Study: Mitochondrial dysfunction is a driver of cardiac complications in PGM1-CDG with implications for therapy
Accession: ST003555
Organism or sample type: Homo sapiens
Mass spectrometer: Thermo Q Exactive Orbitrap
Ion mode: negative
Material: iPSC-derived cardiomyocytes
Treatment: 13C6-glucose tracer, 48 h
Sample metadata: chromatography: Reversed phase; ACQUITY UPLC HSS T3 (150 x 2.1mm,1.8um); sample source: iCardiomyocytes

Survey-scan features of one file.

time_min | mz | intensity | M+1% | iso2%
27.18 | 354.228 | 4.9e6 | 21 | -
27.18 | 385.226 | 5.0e5 | - | -
27.19 | 334.238 | 7.3e6 | 20 | -
27.19 | 408.309 | 2.7e6 | 23 | -
27.19 | 485.432 | 7.8e5 | 27 | -
27.20 | 447.134 | 2.7e6 | 19 | -
27.20 | 653.620 | 1.7e6 | 42 | -
27.20 | 293.223 | 8.9e5 | - | -
27.20 | 422.294 | 6.6e5 | - | -
27.20 | 168.103 | 6.5e5 | - | -
27.21 | 435.286 | 2.9e6 | 27 | -
27.21 | 386.327 | 8.1e5 | - | -
27.22 | 607.506 | 4.9e5 | - | -
27.24 | 251.152 | 2.9e6 | 13 | -
27.24 | 169.123 | 1.3e6 | - | -
27.24 | 316.212 | 1.2e6 | - | -
27.25 | 325.158 | 8.1e5 | - | -
27.26 | 323.186 | 1.3e6 | 23 | -
27.27 | 329.244 | 3.8e6 | 18 | -
27.27 | 666.615 | 1.5e6 | 42 | -
27.27 | 227.213 | 1.1e6 | - | -
27.28 | 364.260 | 7.7e5 | - | -
27.29 | 375.278 | 3.7e6 | 21 | 28
27.29 | 252.160 | 1.9e6 | - | -
27.29 | 238.181 | 1.3e6 | - | -
27.30 | 213.197 | 7.5e5 | - | -
27.30 | 426.322 | 7.1e5 | - | -
27.32 | 190.124 | 7.4e5 | - | -
27.32 | 410.254 | 6.5e5 | - | -
27.32 | 267.207 | 5.8e5 | - | -
27.34 | 234.150 | 9.2e5 | - | -
27.34 | 328.212 | 4.7e6 | 18 | -
27.34 | 609.522 | 1.8e6 | 37 | -
27.35 | 264.197 | 3.3e6 | - | -
27.35 | 318.183 | 2.2e6 | 19 | 29
27.35 | 495.344 | 5.4e5 | - | -
27.36 | 224.165 | 5.9e6 | 14 | -
27.37 | 330.228 | 3.7e6 | 19 | -
27.37 | 339.301 | 2.7e6 | 21 | -
27.37 | 509.360 | 2.5e6 | - | -
27.37 | 283.110 | 1.4e6 | - | -
27.38 | 270.207 | 5.5e6 | 16 | -
27.39 | 87.045 | 1.8e7 | - | -
27.39 | 299.233 | 3.1e6 | 16 | -
27.40 | 513.391 | 3.4e6 | - | -
27.40 | 570.486 | 1.8e6 | - | -
27.40 | 461.359 | 5.3e5 | - | -
27.41 | 312.179 | 3.1e6 | 15 | -
27.41 | 396.323 | 7.2e5 | - | -
27.41 | 389.301 | 5.5e5 | - | -
27.42 | 126.129 | 2.8e6 | - | -
27.42 | 329.207 | 8.6e5 | - | -
27.42 | 499.375 | 7.3e5 | 39 | -
27.42 | 501.391 | 6.3e5 | - | -
27.42 | 298.221 | 5.9e5 | - | -
27.43 | 514.395 | 9.5e5 | - | -
27.43 | 571.489 | 6.0e5 | - | -
27.45 | 362.280 | 1.5e6 | 22 | -
27.45 | 314.197 | 1.3e6 | - | -
27.45 | 510.364 | 8.5e5 | - | -
27.47 | 328.249 | 1.8e6 | - | -
27.48 | 290.176 | 1.5e6 | - | -
27.48 | 511.376 | 6.3e5 | 33 | -
27.48 | 315.265 | 6.3e5 | - | -
27.51 | 130.944 | 1.8e7 | - | -
27.51 | 226.181 | 8.4e5 | - | -
27.52 | 254.212 | 1.8e6 | - | -
27.54 | 314.233 | 2.0e6 | 18 | -
27.55 | 206.155 | 1.0e7 | 14 | -
27.55 | 193.123 | 3.3e6 | - | -
27.56 | 337.285 | 3.0e6 | 23 | -
27.58 | 348.217 | 1.3e6 | 19 | -
27.58 | 313.249 | 1.1e6 | - | -
27.58 | 300.217 | 1.3e6 | 19 | -
27.59 | 297.218 | 3.2e6 | - | -
27.59 | 277.144 | 1.7e6 | 20 | -
27.59 | 287.222 | 9.3e5 | - | -
27.60 | 381.275 | 8.8e6 | 21 | 2
27.60 | 293.187 | 7.4e5 | - | -
27.61 | 292.191 | 2.0e6 | 19 | -
27.61 | 317.199 | 1.1e6 | - | -
27.61 | 508.376 | 9.4e5 | 35 | -
27.61 | 268.228 | 8.1e5 | - | -
27.61 | 344.262 | 6.5e5 | - | -
27.62 | 341.243 | 1.4e7 | 18 | -
27.62 | 281.223 | 7.2e6 | 17 | -
27.62 | 315.228 | 8.8e5 | - | -
27.62 | 362.244 | 5.0e5 | - | -
27.64 | 277.180 | 2.2e6 | 21 | -
27.64 | 294.207 | 1.7e6 | 20 | -
27.65 | 321.254 | 1.3e6 | 21 | -
27.66 | 327.228 | 9.6e5 | - | -
27.66 | 242.212 | 9.2e5 | - | -
27.68 | 357.311 | 5.5e5 | - | -
27.69 | 437.338 | 1.5e6 | 29 | -
27.70 | 394.259 | 2.8e6 | 26 | -
27.70 | 316.248 | 1.8e6 | - | -
27.70 | 408.309 | 1.1e6 | 21 | -
27.71 | 283.191 | 8.1e5 | - | -
27.71 | 421.270 | 5.9e5 | - | -
